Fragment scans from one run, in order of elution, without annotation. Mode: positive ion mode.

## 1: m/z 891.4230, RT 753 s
m/e = 605.881 631.454 706.708 754.507 755.516 831.600 832.473 835.407 845.353 855.591 856.467 872.713 873.559 874.535
rel_int = 14 13 31 18 81 44 16 18 15 31 85 19 100 99

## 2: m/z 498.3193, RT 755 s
m/e = 102.100 272.123 313.215 357.236 421.147 422.149 441.194 442.187 452.199 462.224 463.234 480.231 481.306 489.870
rel_int = 9 9 12 21 57 46 19 16 15 17 13 100 46 14

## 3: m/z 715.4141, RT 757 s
m/e = 173.097 179.066 182.895 184.072 221.150 249.145 255.187 267.155 319.222 345.051 415.724 436.126 527.977 576.921
rel_int = 5 4 4 16 100 71 3 4 42 3 4 4 3 4

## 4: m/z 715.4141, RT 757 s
m/e = 221.082 249.076 319.186 656.460 680.396 685.392 697.329 698.357
rel_int = 16 10 100 2 6 2 9 27

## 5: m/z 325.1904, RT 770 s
m/e = 135.035 173.064 269.127 293.141 307.168
rel_int = 34 5 100 3 14

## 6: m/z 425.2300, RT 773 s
m/e = 91.049 119.052 133.008 141.028 151.016 161.075 171.092 187.055 215.058 233.092 275.129 291.134 365.160 407.252
rel_int = 3 100 13 8 5 11 4 8 22 7 21 21 4 4

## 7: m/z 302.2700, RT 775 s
m/e = 73.034 102.035 116.037 120.020 242.272 245.045 246.064 256.162 266.199 283.147 284.189 285.158
rel_int = 3 100 17 48 7 3 9 4 6 3 29 3

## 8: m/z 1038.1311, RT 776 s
m/e = 141.069 168.056 169.064 185.059 187.076 197.070 233.026 261.090 337.120 546.879 736.187 794.474 800.148 864.107
rel_int = 14 6 9 36 5 36 71 100 15 4 13 4 38 26

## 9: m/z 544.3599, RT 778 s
m/e = 184.019 403.256 471.291 488.204 496.287 498.222 501.301 508.224 509.388 513.319 514.319 526.352 527.343 535.422
rel_int = 5 9 8 7 35 5 5 8 7 7 69 100 58 10

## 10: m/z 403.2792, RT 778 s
m/e = 222.076 270.233 291.196 292.167 333.224 343.218 347.143 357.166 361.244 365.245 367.195 384.402 385.253 386.228
rel_int = 2 3 2 3 100 3 3 9 19 5 4 2 13 2

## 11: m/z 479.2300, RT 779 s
m/e = 119.084 133.064 147.080 213.016 225.090 226.093 227.105 228.109 233.149 405.171 409.141 419.988 461.056 479.229
rel_int = 19 44 22 12 48 69 21 21 12 25 21 12 16 100

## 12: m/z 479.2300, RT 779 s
m/e = 212.968 227.085 228.065 405.206 409.176 419.304 423.215 433.341 443.314 449.229 451.245 461.157 462.204 463.059
rel_int = 5 19 20 13 12 7 16 10 10 5 5 100 56 6

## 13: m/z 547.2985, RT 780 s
m/e = 233.120 273.162 393.226 411.237 427.288 442.339 460.261 501.258 511.284 512.440 517.231 529.260 530.278 538.488
rel_int = 31 18 13 23 22 13 16 17 21 15 59 97 100 51

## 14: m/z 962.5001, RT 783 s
m/e = 209.095 493.247 737.468 777.405 927.427 944.742 945.486
rel_int = 5 75 2 100 3 8 24

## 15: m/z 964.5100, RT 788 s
m/e = 493.310 494.274 495.339 664.329 739.430 777.666 778.560 779.520 879.451 911.626 918.395 929.503 946.509 947.596
rel_int = 25 60 36 5 5 5 45 100 6 4 4 8 21 52

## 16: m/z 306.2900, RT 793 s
m/e = 74.096 118.083 122.056 123.040 256.271 257.256 258.252 261.261 269.255 287.270 288.224
rel_int = 3 2 14 5 9 100 7 2 2 39 3

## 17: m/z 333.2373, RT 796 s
m/e = 151.036 233.122 249.119 251.219 263.137 277.126 287.257 291.218 297.251 303.210 305.174 314.289 315.205 316.184
rel_int = 5 88 8 8 60 17 14 8 9 21 15 14 100 5

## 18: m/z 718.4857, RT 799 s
m/e = 184.024 478.321 577.529 683.414 700.405 701.454
rel_int = 100 2 60 4 6 14

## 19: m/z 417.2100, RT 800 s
m/e = 119.054 120.047 121.027 126.990 279.116 296.104 297.099 347.142 361.148 371.208 381.271 398.290 399.238 401.015
rel_int = 100 69 20 7 8 18 29 6 13 45 6 17 41 7

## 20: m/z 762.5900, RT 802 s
m/e = 184.020 185.001 185.991 577.541 621.582 727.472 744.363 745.508
rel_int = 100 27 12 38 3 4 3 9

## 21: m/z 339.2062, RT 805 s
m/e = 239.109 253.115 265.198 269.132 277.158 279.140 283.117 283.763 295.179 303.228 320.240 321.206
rel_int = 13 3 4 6 8 5 100 4 19 7 2 19

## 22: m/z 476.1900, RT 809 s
m/e = 339.253 340.263 342.111 353.183 367.277 371.212 405.358 419.272 420.246 430.120 438.371 458.303 459.275 467.703
rel_int = 9 7 13 50 37 100 7 8 45 14 7 35 78 10

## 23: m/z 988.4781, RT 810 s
m/e = 235.146 493.268 519.247 569.326 737.403 803.382 926.839 927.686 928.677 953.655 970.527 971.616
rel_int = 3 69 59 7 13 49 3 5 49 2 12 100

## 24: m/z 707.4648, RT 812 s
m/e = 184.004 185.005 606.364 647.451 648.080 677.293 689.502 690.465 698.967
rel_int = 9 3 2 98 4 16 5 100 3

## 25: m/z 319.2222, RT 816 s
m/e = 221.147 249.160 263.151 273.220 291.226 301.211
rel_int = 18 100 8 8 9 31

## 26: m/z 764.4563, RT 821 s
m/e = 156.988 184.012 229.093 271.041 385.035 403.226 499.285 623.546 687.429 704.502 728.227 729.409 730.028 747.518
rel_int = 22 5 4 48 15 3 4 12 4 16 4 100 3 34

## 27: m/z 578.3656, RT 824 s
m/e = 239.166 265.199 266.190 281.196 321.251 324.183 518.415 522.390 543.308 548.337 560.381 561.406 569.205
rel_int = 5 7 2 2 2 25 2 3 9 5 31 100 2

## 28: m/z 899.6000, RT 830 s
m/e = 838.756 839.593 840.226 881.944 882.594 883.253
rel_int = 11 86 4 6 100 4

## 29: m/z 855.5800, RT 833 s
m/e = 291.184 335.237 793.632 794.619 795.567 796.324 837.596 838.561 839.297
rel_int = 3 2 4 25 68 2 100 86 4

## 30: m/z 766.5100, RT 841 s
m/e = 625.572 705.557 706.535 748.760 749.522 750.237
rel_int = 13 7 70 7 100 4

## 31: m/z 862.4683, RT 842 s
m/e = 493.296 677.521 726.619 775.595 816.307 826.463 827.491 844.491 845.481
rel_int = 2 9 5 6 3 4 100 15 20

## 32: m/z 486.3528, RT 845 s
m/e = 304.330 380.213 385.207 386.256 387.281 399.254 413.280 415.773 450.394 468.316 469.272 477.972
rel_int = 2 2 8 7 4 100 3 3 6 11 19 3

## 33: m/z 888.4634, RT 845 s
m/e = 419.202 493.244 569.283 703.393 737.293 777.423 870.751 871.468
rel_int = 11 100 9 44 32 75 4 11

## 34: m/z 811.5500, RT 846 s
m/e = 291.197 749.562 750.621 751.534 752.225 793.604 794.541 795.461
rel_int = 2 3 16 84 4 64 100 2

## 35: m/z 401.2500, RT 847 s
m/e = 98.984 101.095 102.099 125.000 143.010 144.013 145.014 199.072 200.076 201.077 233.150 300.164 301.165 303.230
rel_int = 26 34 18 13 36 8 18 100 74 89 6 11 17 6

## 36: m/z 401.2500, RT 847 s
m/e = 199.054 200.053 201.038 299.176 300.165 301.131 301.746
rel_int = 10 7 8 28 63 100 5

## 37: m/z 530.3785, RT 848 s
m/e = 132.065 259.109 387.299 389.237 459.383 460.462 484.286 495.355 500.870 511.451 512.322 513.279 521.268 522.120
rel_int = 100 14 7 45 14 8 8 18 28 6 41 47 26 20

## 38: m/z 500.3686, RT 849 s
m/e = 359.252 482.286 483.320
rel_int = 100 16 15

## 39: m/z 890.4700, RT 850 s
m/e = 420.292 493.247 494.257 495.261 704.406 705.405 738.505 739.385 778.452 779.430 855.595 872.611 873.584 890.482
rel_int = 9 38 84 52 18 60 12 33 24 100 20 12 30 8

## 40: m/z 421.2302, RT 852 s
m/e = 154.968 269.095 315.206 321.107 347.167 350.353 351.181 361.228 365.088 375.184 383.251 385.265 403.259 404.191
rel_int = 13 26 10 53 12 5 100 6 9 9 8 23 54 14

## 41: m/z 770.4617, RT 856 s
m/e = 184.073 770.463
rel_int = 13 100

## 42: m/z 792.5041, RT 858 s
m/e = 184.033 605.634 606.633 607.604 651.605 705.541 733.578 749.541 750.174 775.522
rel_int = 12 3 4 22 46 4 3 100 5 3

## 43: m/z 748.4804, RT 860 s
m/e = 133.085 184.072 185.076 186.077 266.282 364.257 385.272
rel_int = 3 100 14 5 3 3 17

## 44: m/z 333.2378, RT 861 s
m/e = 151.039 233.113 249.182 259.143 263.132 270.217 277.127 287.240 297.133 303.268 305.162 314.304 315.203 316.110
rel_int = 3 9 4 2 100 3 6 5 5 13 6 10 54 4

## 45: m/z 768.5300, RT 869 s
m/e = 627.566 707.535 708.514 750.614 751.524 752.143
rel_int = 13 3 12 14 100 4

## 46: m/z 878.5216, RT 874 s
m/e = 229.067 271.016 343.275 384.337 385.138 403.208 457.339 499.123 571.371 613.432 801.439 843.433 860.450 861.620
rel_int = 11 95 4 6 24 5 6 17 6 8 7 100 8 8

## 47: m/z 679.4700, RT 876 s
m/e = 618.513 619.477 661.546 662.457 663.074
rel_int = 4 24 45 100 4

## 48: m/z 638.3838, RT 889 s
m/e = 184.005 578.435 583.299 602.358 603.404 619.468 620.433 621.424
rel_int = 9 10 5 6 5 5 100 61

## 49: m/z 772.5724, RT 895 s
m/e = 184.004 215.068 233.067 273.062 291.116 331.089 349.183 389.179 407.228 465.333 631.564 729.481 754.626 755.554
rel_int = 36 13 5 8 4 8 4 4 4 4 8 10 7 100

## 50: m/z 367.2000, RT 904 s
m/e = 233.150 261.145 269.126 297.121 303.228 315.132 331.222 339.204 367.199
rel_int = 3 24 7 86 5 7 61 6 100

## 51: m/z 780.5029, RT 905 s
m/e = 191.048 235.059 247.138 279.090 291.195 323.103 335.207 637.345 639.574 719.500 720.543 762.699 763.531 764.231
rel_int = 3 12 3 5 14 3 7 4 3 5 65 4 100 5

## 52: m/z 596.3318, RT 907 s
m/e = 184.008
rel_int = 100

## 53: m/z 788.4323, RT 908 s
m/e = 184.004 184.979 375.173 393.184 419.210 603.562 619.339 659.415 677.390 752.814 753.419 754.074
rel_int = 32 2 2 4 9 15 4 3 36 4 100 3

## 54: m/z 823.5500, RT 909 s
m/e = 235.061 247.176 279.075 291.207 299.180 317.255 323.086 335.197 681.403 763.534 764.184 805.491 806.564 807.549
rel_int = 15 4 6 19 4 3 3 9 4 100 5 3 55 37

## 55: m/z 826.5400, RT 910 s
m/e = 191.017 235.047 236.058 247.143 279.067 280.087 291.177 292.178 323.099 335.201 336.212 682.382 808.524 809.525
rel_int = 6 27 11 6 11 6 22 21 6 12 12 6 100 37

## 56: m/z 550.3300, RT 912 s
m/e = 265.147 506.249 507.262 532.261 533.272 541.550
rel_int = 8 3 20 5 56 100

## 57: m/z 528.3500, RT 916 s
m/e = 385.273 386.262 387.266 485.335 509.274 510.287
rel_int = 6 16 27 100 2 5

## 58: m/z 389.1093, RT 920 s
m/e = 297.003 315.134 319.150 332.176 333.113 343.157 351.179 352.240 353.218 361.245 370.403 371.228 372.264 380.343
rel_int = 33 19 12 10 50 14 23 18 47 14 25 100 14 15

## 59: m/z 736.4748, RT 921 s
m/e = 191.009 235.062 247.146 279.064 291.179 323.076 335.209 593.318 675.489 676.490 718.549 719.476
rel_int = 2 10 3 5 14 2 7 5 4 43 3 100

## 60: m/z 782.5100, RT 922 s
m/e = 190.978 235.035 236.060 247.161 279.072 291.181 292.192 293.159 335.227 336.213 638.363 723.520 764.519 765.525
rel_int = 9 34 16 9 16 39 32 9 16 19 12 45 100 96

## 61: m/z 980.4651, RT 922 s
m/e = 209.218 227.071 493.242 511.347 737.171 739.529 777.483 795.462 863.715 906.586 934.519 945.519 962.609 963.555
rel_int = 4 11 100 24 5 4 60 63 4 3 6 11 20 13

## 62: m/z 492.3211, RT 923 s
m/e = 363.281 419.268 421.310 422.312 436.302 455.402 456.306 457.351 474.437 475.324 483.661
rel_int = 3 2 9 4 6 2 3 2 10 100 7

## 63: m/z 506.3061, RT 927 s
m/e = 265.153 325.070 407.203 408.372 471.307 487.364 488.466 489.371
rel_int = 8 3 7 3 2 2 13 100

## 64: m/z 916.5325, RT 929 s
m/e = 235.113 239.037 247.202 283.040 291.181 299.132 317.263 327.050 335.222 371.141 415.117 773.429 899.545 916.541
rel_int = 8 11 14 50 53 8 8 22 27 8 6 13 100 6

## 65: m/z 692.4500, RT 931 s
m/e = 191.033 235.066 247.167 279.089 291.192 323.119 335.206 549.307 631.499 632.474 674.523 675.463 676.107
rel_int = 2 8 3 4 12 2 7 6 3 31 3 100 5

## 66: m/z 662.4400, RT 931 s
m/e = 177.043 205.046 247.146 291.202 335.200 491.286 529.400 550.325 551.343 573.419 617.447 618.455 644.530 645.432
rel_int = 4 6 4 19 14 19 4 11 33 4 100 5 5 15

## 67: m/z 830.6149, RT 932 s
m/e = 215.032 233.101 273.067 291.142 331.103 339.955 341.963 407.246 454.037 455.044 456.028 812.450 813.508 814.404
rel_int = 13 5 8 7 7 7 6 4 15 6 19 7 100 5

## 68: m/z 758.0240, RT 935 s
m/e = 142.872 173.163 184.072 213.209 272.280 340.003 441.939 471.206 699.479
rel_int = 6 5 78 6 7 100 5 6 6

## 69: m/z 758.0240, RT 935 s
m/e = 184.022 339.977 503.145 573.545 603.607 617.442 698.624 711.394 712.408 722.421 723.490 739.465 740.720 741.478
rel_int = 60 100 3 2 3 3 5 2 2 3 2 10 24 5

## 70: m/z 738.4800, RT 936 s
m/e = 235.060 236.088 237.075 279.103 291.184 292.179 293.188 335.179 336.229 337.218 594.335 595.314 720.495 721.495
rel_int = 16 9 5 7 16 17 9 8 9 6 4 8 11 100

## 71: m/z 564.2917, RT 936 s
m/e = 94.991 119.085 133.064 193.786 240.111 263.769 275.882 357.315 367.167 410.144 423.190 547.193
rel_int = 5 100 16 6 5 5 7 6 19 6 10 6

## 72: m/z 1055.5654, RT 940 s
m/e = 361.243 413.250 484.358 502.296 554.297
rel_int = 29 47 2 65 100

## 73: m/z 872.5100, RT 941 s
m/e = 194.981 235.037 238.994 247.159 283.040 291.195 299.163 317.212 327.040 335.274 371.101 705.419 729.363 855.514
rel_int = 10 10 11 16 61 62 9 9 21 32 10 12 14 100

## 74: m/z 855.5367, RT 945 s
m/e = 296.122 340.189 440.308 471.315 484.354 528.410 572.421 616.454 704.527 707.463 720.528 721.475 748.547 764.540
rel_int = 22 22 19 23 35 48 34 41 100 19 21 21 23 57

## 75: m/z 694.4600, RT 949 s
m/e = 235.044 236.053 237.074 279.080 291.201 292.193 293.188 335.206 336.231 337.233 550.312 551.302 676.470 677.471
rel_int = 14 10 6 6 16 18 10 8 9 8 6 12 10 100

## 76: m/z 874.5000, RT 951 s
m/e = 196.955 241.043 247.162 283.076 285.086 291.183 299.166 329.029 335.191 689.648 731.442 839.459 856.485 857.510
rel_int = 8 8 11 10 37 39 6 10 17 32 13 7 18 100

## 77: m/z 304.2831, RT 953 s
m/e = 91.054 118.086 122.081 212.236 221.150 233.150 256.262 286.273 304.281
rel_int = 2 1 9 4 1 1 14 2 100

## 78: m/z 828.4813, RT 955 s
m/e = 194.964 235.066 238.990 247.139 283.021 291.161 299.115 317.217 327.060 335.213 371.067 415.158 685.324 811.441
rel_int = 11 8 12 16 59 60 8 10 20 35 9 7 22 100

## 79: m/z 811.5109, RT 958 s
m/e = 296.155 340.219 384.235 440.317 471.330 484.350 515.369 528.385 572.420 660.487 676.474 677.411 704.531 720.510
rel_int = 34 26 21 27 26 52 28 39 47 100 21 23 23 57

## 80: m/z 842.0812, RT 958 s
m/e = 339.981 440.155 468.021 486.057 656.680 824.119 825.079
rel_int = 32 2 100 4 3 4 41

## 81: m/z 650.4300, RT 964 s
m/e = 191.045 235.071 236.079 279.097 280.120 291.201 292.205 335.229 336.240 505.270 506.279 507.269 632.455 633.425
rel_int = 8 29 16 12 9 29 37 15 22 11 30 12 100 60

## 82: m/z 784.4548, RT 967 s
m/e = 194.952 235.047 238.960 247.129 279.096 283.014 291.168 317.186 327.059 335.184 371.057 415.088 641.278 767.445
rel_int = 13 9 13 20 8 70 77 10 23 43 11 8 29 100

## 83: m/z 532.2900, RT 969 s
m/e = 270.177 389.289 390.261 391.243 486.344
rel_int = 3 30 96 100 6

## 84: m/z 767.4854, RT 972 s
m/e = 296.167 340.216 384.239 440.312 471.298 484.377 515.366 528.397 572.417 616.454 633.398 660.497 676.468 750.496
rel_int = 43 31 24 46 34 43 22 51 20 100 25 20 52 24

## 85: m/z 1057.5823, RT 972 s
m/e = 387.267 388.321 389.255 510.358 527.261 528.293 529.323 530.271
rel_int = 58 3 13 2 2 100 5 37

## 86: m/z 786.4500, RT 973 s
m/e = 184.018 196.990 241.038 247.246 283.055 284.093 285.053 291.199 292.185 329.094 335.240 643.411 768.602 769.456
rel_int = 53 12 10 16 15 10 49 66 13 20 37 26 32 100

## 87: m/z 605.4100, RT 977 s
m/e = 191.053 209.072 235.059 236.063 247.163 279.085 291.195 292.199 335.231 336.229 461.231 462.223 587.393 588.395
rel_int = 8 11 38 8 8 17 41 18 29 14 54 28 94 100

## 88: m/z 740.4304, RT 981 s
m/e = 150.952 194.988 235.058 239.005 247.141 279.101 283.027 291.167 317.198 327.079 335.200 371.110 597.284 723.434
rel_int = 11 12 8 12 17 8 59 72 8 21 37 9 41 100

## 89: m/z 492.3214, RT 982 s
m/e = 377.258 392.878 419.232 421.342 422.389 432.400 435.246 436.242 456.336 457.414 474.323 475.331 483.919
rel_int = 2 3 3 10 6 2 5 24 3 2 12 100 47

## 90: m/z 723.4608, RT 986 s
m/e = 296.173 340.216 427.318 428.284 440.341 471.310 484.368 515.392 528.409 572.424 589.396 632.472 660.465 706.503
rel_int = 52 43 25 22 45 38 55 32 22 100 24 51 22 43

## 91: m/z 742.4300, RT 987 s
m/e = 152.974 197.002 241.021 247.157 283.037 285.042 291.188 292.192 329.083 335.214 373.097 599.293 724.430 725.447
rel_int = 14 7 8 12 9 48 62 9 16 33 7 30 12 100

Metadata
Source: Homo sapiens
Mass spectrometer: LTQ Orbitrap Velos
Study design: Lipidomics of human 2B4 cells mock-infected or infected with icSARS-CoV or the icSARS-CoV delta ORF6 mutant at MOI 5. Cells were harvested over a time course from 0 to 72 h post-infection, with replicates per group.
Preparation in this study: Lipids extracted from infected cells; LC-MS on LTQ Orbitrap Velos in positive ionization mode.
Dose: MOI 5
Method: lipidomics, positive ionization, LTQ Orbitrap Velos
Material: cells
Strain: 2B4
Treatment: icSARS-CoV infection
Time: 48 h post-infection
Title: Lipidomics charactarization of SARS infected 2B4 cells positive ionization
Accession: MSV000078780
